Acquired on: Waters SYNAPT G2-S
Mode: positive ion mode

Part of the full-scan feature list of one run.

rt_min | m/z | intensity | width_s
17.70 | 800.583 | 3.1e2 | 20
17.72 | 214.250 | 3.9e2 | 22
17.74 | 381.246 | 3.0e2 | 19
17.74 | 361.064 | 2.8e2 | 10
17.77 | 651.561 | 5.7e2 | 18
17.77 | 707.590 | 5.6e2 | 11
17.77 | 389.089 | 5.0e2 | 16
17.77 | 321.126 | 4.2e2 | 15
17.77 | 171.149 | 3.6e2 | 11
17.77 | 409.177 | 3.4e2 | 36
17.77 | 417.119 | 3.0e2 | 22
17.77 | 742.482 | 2.8e2 | 18
17.78 | 460.476 | 5.0e2 | 10
17.78 | 247.036 | 4.6e2 | 27
17.78 | 180.100 | 4.2e2 | 26
17.78 | 232.094 | 3.7e2 | 10
17.78 | 702.522 | 3.4e2 | 8
17.78 | 745.542 | 3.2e2 | 17
17.78 | 679.428 | 3.2e2 | 8
17.80 | 708.586 | 5.2e2 | 15
17.80 | 388.064 | 3.0e2 | 22
17.80 | 835.518 | 3.0e2 | 16
17.82 | 814.600 | 4.8e2 | 6
17.84 | 207.029 | 3.8e2 | 18
17.84 | 144.925 | 3.2e2 | 17
17.84 | 547.350 | 3.2e2 | 15
17.84 | 788.886 | 3.1e2 | 7
17.84 | 118.064 | 3.1e2 | 10
17.84 | 558.086 | 2.8e2 | 16
17.84 | 704.521 | 2.8e2 | 11
17.87 | 741.493 | 3.6e2 | 9
17.87 | 334.128 | 3.5e2 | 11
17.89 | 242.277 | 4.4e2 | 7
17.90 | 284.989 | 4.1e2 | 9
17.92 | 502.488 | 3.8e2 | 9
17.92 | 746.546 | 3.2e2 | 33
17.94 | 305.042 | 5.0e2 | 25
17.94 | 275.102 | 3.7e2 | 18
17.94 | 719.522 | 3.4e2 | 19
17.94 | 815.594 | 2.9e2 | 19
17.94 | 751.223 | 2.8e2 | 22
17.96 | 473.129 | 5.4e2 | 17
17.96 | 704.528 | 5.0e2 | 17
17.96 | 503.104 | 3.8e2 | 14
17.96 | 208.095 | 3.1e2 | 30
17.97 | 725.218 | 6.4e2 | 31
17.97 | 705.604 | 4.5e2 | 42
17.97 | 571.591 | 3.6e2 | 36
17.97 | 706.607 | 3.6e2 | 29
17.97 | 693.596 | 2.9e2 | 14
17.97 | 371.057 | 2.9e2 | 14
17.99 | 529.508 | 4.2e2 | 10
17.99 | 354.279 | 3.3e2 | 23
18.01 | 557.085 | 3.5e2 | 22
18.04 | 741.486 | 6.2e2 | 20
18.04 | 634.103 | 4.7e2 | 25
18.04 | 429.233 | 3.3e2 | 23
18.04 | 639.268 | 3.3e2 | 16
18.04 | 430.085 | 3.2e2 | 14
18.04 | 577.120 | 3.0e2 | 13
18.04 | 403.106 | 3.0e2 | 14
18.04 | 374.373 | 2.9e2 | 46
18.05 | 312.356 | 4.5e2 | 24
18.05 | 342.014 | 3.6e2 | 23
18.05 | 503.326 | 3.5e2 | 35
18.05 | 351.110 | 3.3e2 | 56
18.05 | 242.280 | 3.1e2 | 18
18.07 | 502.491 | 4.3e2 | 12
18.09 | 306.302 | 3.8e2 | 27
18.09 | 368.420 | 3.7e2 | 10
18.09 | 268.973 | 2.8e2 | 20
18.10 | 283.085 | 4.2e2 | 35
18.10 | 357.062 | 3.8e2 | 20
18.10 | 635.404 | 3.5e2 | 17
18.10 | 332.977 | 3.1e2 | 11
18.12 | 361.084 | 4.9e2 | 5
18.14 | 552.627 | 5.2e2 | 13
18.14 | 375.209 | 4.4e2 | 73
18.14 | 767.498 | 3.3e2 | 23
18.16 | 489.049 | 3.8e2 | 34
18.17 | 762.197 | 6.2e2 | 15
18.17 | 139.913 | 5.5e2 | 39
18.17 | 709.117 | 4.2e2 | 8
18.17 | 253.044 | 4.0e2 | 14
18.17 | 207.029 | 3.9e2 | 32
18.17 | 788.882 | 3.8e2 | 30
18.17 | 214.249 | 2.9e2 | 4
18.19 | 363.367 | 5.3e2 | 17
18.19 | 365.106 | 2.9e2 | 15
18.21 | 667.575 | 4.2e2 | 26
18.21 | 210.051 | 3.1e2 | 12
18.21 | 577.359 | 2.7e2 | 12
18.22 | 356.069 | 3.2e2 | 13
18.22 | 209.171 | 3.0e2 | 16
18.24 | 460.475 | 6.1e2 | 9
18.24 | 502.491 | 4.9e2 | 6
18.26 | 420.238 | 2.7e2 | 8
18.28 | 253.223 | 5.5e2 | 8
18.28 | 400.979 | 4.1e2 | 11
18.28 | 331.052 | 3.4e2 | 8
18.28 | 693.596 | 3.2e2 | 12
18.30 | 473.131 | 4.3e2 | 18
18.30 | 280.114 | 4.1e2 | 26
18.30 | 704.531 | 3.1e2 | 40
18.30 | 591.377 | 2.9e2 | 22
18.32 | 266.998 | 5.1e2 | 15
18.32 | 557.088 | 4.0e2 | 7
18.34 | 373.182 | 3.5e2 | 8
18.36 | 365.153 | 4.4e2 | 17
18.36 | 523.593 | 3.6e2 | 24
18.36 | 719.529 | 3.1e2 | 16
18.36 | 679.433 | 3.0e2 | 15
18.36 | 489.311 | 3.0e2 | 78
18.36 | 163.074 | 2.8e2 | 31
18.37 | 423.164 | 3.9e2 | 8
18.37 | 253.225 | 3.7e2 | 6
18.39 | 570.593 | 5.7e2 | 8
18.39 | 148.995 | 4.1e2 | 101
18.39 | 408.356 | 3.9e2 | 15
18.39 | 332.349 | 3.6e2 | 13
18.39 | 318.074 | 3.5e2 | 29
18.41 | 802.225 | 5.2e2 | 8
18.41 | 547.354 | 3.0e2 | 42
18.41 | 512.408 | 2.9e2 | 36
18.42 | 519.131 | 4.9e2 | 14
18.42 | 411.135 | 3.4e2 | 33
18.42 | 430.435 | 3.4e2 | 56
18.42 | 416.031 | 3.3e2 | 9
18.44 | 283.086 | 3.8e2 | 15
18.44 | 430.084 | 3.3e2 | 16
18.46 | 667.584 | 2.9e2 | 5
18.48 | 531.523 | 5.6e2 | 5
18.48 | 196.941 | 3.5e2 | 69
18.48 | 703.519 | 3.3e2 | 12
18.48 | 294.070 | 3.0e2 | 9
18.48 | 835.521 | 2.7e2 | 11
18.53 | 783.127 | 3.8e2 | 4
18.53 | 591.379 | 3.5e2 | 16
18.54 | 277.101 | 4.0e2 | 42
18.54 | 453.205 | 3.7e2 | 9
18.54 | 745.545 | 3.1e2 | 9
18.57 | 692.588 | 5.7e2 | 20
18.57 | 709.116 | 4.5e2 | 17
18.57 | 409.177 | 4.2e2 | 11
18.57 | 577.364 | 3.0e2 | 34
18.57 | 136.938 | 2.9e2 | 33
18.61 | 763.209 | 6.2e2 | 11
18.62 | 614.180 | 6.1e2 | 8
18.62 | 445.287 | 3.5e2 | 11
18.62 | 729.550 | 3.4e2 | 10
18.62 | 339.370 | 2.7e2 | 9
18.64 | 542.561 | 3.9e2 | 4
18.64 | 209.170 | 3.2e2 | 27
18.68 | 373.181 | 3.5e2 | 34
18.69 | 814.596 | 4.6e2 | 9
18.69 | 651.559 | 4.1e2 | 9
18.71 | 139.121 | 3.4e2 | 11
18.73 | 266.996 | 5.2e2 | 20
18.73 | 403.105 | 4.0e2 | 36
18.73 | 403.410 | 2.8e2 | 8
18.76 | 802.226 | 3.7e2 | 8
18.76 | 403.109 | 3.2e2 | 9
18.78 | 313.153 | 2.8e2 | 10
18.80 | 440.171 | 4.2e2 | 30
18.80 | 741.483 | 3.4e2 | 28
18.81 | 401.211 | 6.5e2 | 23
18.81 | 725.222 | 5.1e2 | 55
18.84 | 639.268 | 3.8e2 | 21
18.84 | 459.302 | 3.6e2 | 11
18.84 | 360.333 | 3.3e2 | 11
18.86 | 703.531 | 5.9e2 | 32
18.88 | 357.064 | 5.9e2 | 38
18.88 | 407.184 | 4.1e2 | 9
18.88 | 614.478 | 3.3e2 | 8
18.89 | 420.234 | 3.4e2 | 12
18.89 | 494.193 | 2.8e2 | 29
18.91 | 144.100 | 5.5e2 | 27
18.91 | 502.491 | 4.1e2 | 57
18.91 | 214.250 | 3.3e2 | 71
18.93 | 652.561 | 2.9e2 | 26
18.96 | 621.389 | 3.9e2 | 10
18.96 | 687.557 | 3.6e2 | 36
18.96 | 614.179 | 3.5e2 | 8
18.96 | 332.354 | 3.4e2 | 13
18.98 | 129.101 | 3.2e2 | 29
18.98 | 703.545 | 3.0e2 | 9
18.98 | 125.106 | 2.9e2 | 7
19.00 | 402.406 | 5.4e2 | 6
19.00 | 635.405 | 3.1e2 | 23
19.00 | 135.078 | 2.8e2 | 11
19.00 | 665.412 | 2.8e2 | 13
19.01 | 334.135 | 4.0e2 | 10
19.03 | 763.219 | 3.8e2 | 10
19.03 | 286.307 | 3.0e2 | 32
19.05 | 403.096 | 5.8e2 | 22
19.05 | 351.111 | 4.2e2 | 35
19.05 | 294.170 | 3.4e2 | 47
19.06 | 802.227 | 4.5e2 | 14
19.06 | 689.182 | 4.2e2 | 4
19.06 | 639.276 | 3.3e2 | 12
19.06 | 409.178 | 3.0e2 | 51
19.06 | 792.664 | 2.9e2 | 26
19.11 | 182.079 | 5.5e2 | 11
19.11 | 352.211 | 2.8e2 | 10
19.13 | 446.131 | 5.2e2 | 26
19.13 | 303.062 | 4.7e2 | 17
19.13 | 571.593 | 4.0e2 | 26
19.13 | 663.448 | 3.9e2 | 12
19.13 | 232.094 | 3.1e2 | 30
19.14 | 489.312 | 3.7e2 | 10
19.14 | 708.129 | 3.3e2 | 8
19.14 | 571.422 | 3.1e2 | 8
19.16 | 283.085 | 5.7e2 | 16
19.16 | 474.459 | 5.7e2 | 6
19.16 | 692.585 | 4.3e2 | 8
19.16 | 278.098 | 3.9e2 | 37
19.16 | 489.048 | 3.6e2 | 36
19.16 | 403.407 | 3.4e2 | 63
19.16 | 376.092 | 3.3e2 | 7
19.16 | 224.088 | 3.0e2 | 23
19.16 | 445.286 | 2.9e2 | 18
19.16 | 275.045 | 2.8e2 | 28
19.18 | 631.100 | 6.1e2 | 7
19.18 | 837.235 | 5.7e2 | 11
19.18 | 408.358 | 4.7e2 | 46
19.18 | 376.352 | 4.5e2 | 24
19.18 | 154.084 | 4.4e2 | 10
19.18 | 373.117 | 3.0e2 | 30
19.20 | 544.167 | 3.4e2 | 20
19.20 | 195.183 | 3.1e2 | 10
19.20 | 332.964 | 3.0e2 | 9
19.20 | 512.408 | 3.0e2 | 25
19.20 | 704.532 | 3.0e2 | 16
19.21 | 666.568 | 5.9e2 | 14
19.21 | 726.220 | 3.8e2 | 19
19.21 | 365.152 | 3.5e2 | 36
19.23 | 692.591 | 6.3e2 | 5
19.23 | 209.170 | 4.6e2 | 23
19.23 | 363.365 | 4.3e2 | 11
19.23 | 332.355 | 3.4e2 | 5
19.23 | 721.502 | 2.8e2 | 11
19.23 | 468.385 | 2.8e2 | 16
19.25 | 725.511 | 5.0e2 | 25
19.25 | 552.625 | 4.7e2 | 7
19.25 | 302.101 | 4.3e2 | 13
19.25 | 416.035 | 3.3e2 | 12
19.25 | 533.338 | 3.1e2 | 31
19.25 | 430.084 | 2.9e2 | 45
19.26 | 275.103 | 5.5e2 | 23
19.26 | 637.297 | 3.7e2 | 51
19.26 | 368.421 | 3.6e2 | 16
19.26 | 472.448 | 3.3e2 | 13
19.26 | 475.465 | 3.2e2 | 16
19.28 | 651.558 | 5.6e2 | 8
19.28 | 814.593 | 5.0e2 | 56
19.28 | 407.180 | 4.5e2 | 11
19.28 | 681.485 | 3.6e2 | 19
19.28 | 371.060 | 3.1e2 | 4
19.28 | 504.102 | 3.0e2 | 49
19.28 | 377.091 | 2.8e2 | 25
19.32 | 682.571 | 5.8e2 | 27
19.32 | 266.994 | 3.6e2 | 13
19.32 | 357.006 | 2.8e2 | 15
19.33 | 283.046 | 4.2e2 | 23
19.33 | 266.997 | 4.1e2 | 16
19.33 | 351.151 | 2.7e2 | 7
19.35 | 315.083 | 5.4e2 | 14
19.35 | 335.337 | 4.7e2 | 27
19.35 | 332.359 | 3.7e2 | 13
19.35 | 415.148 | 3.2e2 | 6
19.35 | 287.091 | 3.1e2 | 16
19.35 | 144.926 | 2.9e2 | 31
19.38 | 346.343 | 4.1e2 | 36
19.38 | 321.126 | 3.3e2 | 16
19.38 | 667.578 | 3.2e2 | 27
19.38 | 209.171 | 3.0e2 | 15
19.38 | 556.434 | 3.0e2 | 45
19.38 | 144.100 | 2.9e2 | 16
19.38 | 637.459 | 2.9e2 | 29
19.38 | 667.553 | 2.9e2 | 16
19.38 | 374.372 | 2.9e2 | 20
19.38 | 353.127 | 2.9e2 | 19
19.38 | 329.099 | 2.8e2 | 9
19.40 | 305.043 | 4.8e2 | 16
19.40 | 310.197 | 3.8e2 | 50
19.40 | 361.068 | 3.0e2 | 10
19.40 | 621.389 | 2.8e2 | 10
19.41 | 253.224 | 3.8e2 | 13
19.43 | 310.164 | 3.1e2 | 50
19.45 | 692.595 | 6.4e2 | 19
19.45 | 363.368 | 5.4e2 | 40
19.45 | 708.127 | 3.5e2 | 7
19.45 | 687.553 | 3.5e2 | 9
19.45 | 726.222 | 3.5e2 | 15
19.45 | 333.051 | 3.0e2 | 5
19.46 | 782.138 | 6.2e2 | 23
19.48 | 473.127 | 6.2e2 | 13
19.48 | 289.068 | 5.8e2 | 40
19.50 | 139.986 | 3.2e2 | 25
19.50 | 373.184 | 3.2e2 | 5
19.50 | 352.108 | 2.9e2 | 16
19.52 | 171.147 | 5.3e2 | 11
19.52 | 440.169 | 4.0e2 | 56
19.53 | 124.963 | 3.7e2 | 48
19.53 | 335.340 | 3.5e2 | 5
19.53 | 512.408 | 2.7e2 | 13
19.55 | 376.095 | 4.0e2 | 43
19.55 | 423.470 | 2.9e2 | 10
19.57 | 416.032 | 4.8e2 | 20
19.57 | 651.563 | 3.6e2 | 8
19.57 | 741.488 | 3.1e2 | 11
19.57 | 172.093 | 3.0e2 | 9
19.58 | 707.115 | 6.5e2 | 8
19.58 | 522.590 | 6.4e2 | 30
19.58 | 342.012 | 4.6e2 | 16
19.58 | 266.997 | 3.4e2 | 4
19.58 | 489.313 | 3.1e2 | 26
19.58 | 297.042 | 3.0e2 | 8
19.60 | 393.246 | 4.3e2 | 6
19.60 | 682.576 | 3.3e2 | 10
19.62 | 132.100 | 4.4e2 | 35
19.65 | 614.167 | 5.7e2 | 11
19.65 | 332.353 | 4.5e2 | 7
19.65 | 618.340 | 2.8e2 | 42
19.65 | 178.873 | 2.8e2 | 9
19.66 | 403.102 | 6.3e2 | 33
19.66 | 407.180 | 4.5e2 | 19
19.66 | 814.599 | 3.6e2 | 13
19.66 | 663.444 | 3.4e2 | 25
19.66 | 409.177 | 3.2e2 | 9
19.66 | 639.269 | 3.2e2 | 48
19.66 | 709.117 | 3.1e2 | 10
19.68 | 837.228 | 6.0e2 | 15
19.68 | 302.099 | 4.0e2 | 20
19.68 | 372.088 | 3.6e2 | 43
19.68 | 726.512 | 3.6e2 | 7
19.68 | 306.303 | 3.5e2 | 13
19.70 | 373.181 | 3.4e2 | 10
19.70 | 344.109 | 3.0e2 | 21
19.72 | 705.606 | 4.1e2 | 24
19.72 | 591.378 | 3.3e2 | 19
19.72 | 424.197 | 3.1e2 | 35
19.72 | 600.461 | 3.1e2 | 23
19.72 | 275.092 | 2.8e2 | 21
19.73 | 157.973 | 5.2e2 | 9
19.73 | 261.128 | 3.4e2 | 34
19.73 | 284.991 | 3.3e2 | 21
19.73 | 302.103 | 3.0e2 | 11
19.75 | 335.336 | 5.3e2 | 28
19.75 | 278.095 | 4.0e2 | 9
19.77 | 318.073 | 4.4e2 | 12
19.77 | 209.170 | 4.4e2 | 8
19.77 | 725.214 | 3.8e2 | 14
19.77 | 526.426 | 3.1e2 | 18
19.77 | 687.555 | 2.9e2 | 23
19.78 | 127.073 | 6.4e2 | 18
19.78 | 682.569 | 5.6e2 | 21
19.78 | 707.584 | 5.5e2 | 25
19.78 | 312.357 | 5.0e2 | 17
19.78 | 283.085 | 5.0e2 | 55
19.78 | 231.248 | 3.6e2 | 19
19.78 | 709.122 | 3.3e2 | 11
19.78 | 838.225 | 3.1e2 | 43
19.80 | 127.074 | 4.6e2 | 19
19.80 | 667.580 | 4.3e2 | 31
19.80 | 400.979 | 3.8e2 | 22
19.80 | 393.243 | 3.5e2 | 16
19.80 | 266.115 | 3.0e2 | 28
19.80 | 417.028 | 2.9e2 | 55
19.80 | 165.111 | 2.8e2 | 28
19.82 | 194.078 | 6.2e2 | 10
19.82 | 453.202 | 2.9e2 | 30
19.84 | 504.099 | 3.8e2 | 11
19.84 | 208.095 | 3.7e2 | 37
19.84 | 420.236 | 3.6e2 | 53
19.84 | 431.082 | 2.9e2 | 7
19.85 | 430.435 | 4.0e2 | 32
19.85 | 368.420 | 4.0e2 | 15
19.85 | 336.148 | 3.7e2 | 34
19.85 | 302.042 | 2.9e2 | 9
19.85 | 413.262 | 2.8e2 | 7
19.85 | 286.307 | 2.8e2 | 10
19.87 | 247.037 | 6.1e2 | 21
19.87 | 217.102 | 5.5e2 | 88
19.87 | 407.184 | 4.1e2 | 36
19.87 | 330.095 | 3.2e2 | 14
19.87 | 533.337 | 3.1e2 | 60
19.87 | 726.218 | 3.0e2 | 67
19.87 | 387.094 | 2.8e2 | 17
19.89 | 185.078 | 5.3e2 | 21
19.89 | 542.560 | 4.9e2 | 39
19.89 | 230.137 | 4.6e2 | 26
19.89 | 163.073 | 3.7e2 | 57
19.92 | 780.134 | 6.5e2 | 9
19.92 | 387.125 | 4.0e2 | 17
19.92 | 651.555 | 3.7e2 | 15
19.92 | 409.178 | 3.5e2 | 15
19.92 | 494.196 | 3.3e2 | 8
19.92 | 135.079 | 2.9e2 | 26
19.93 | 332.349 | 3.7e2 | 8
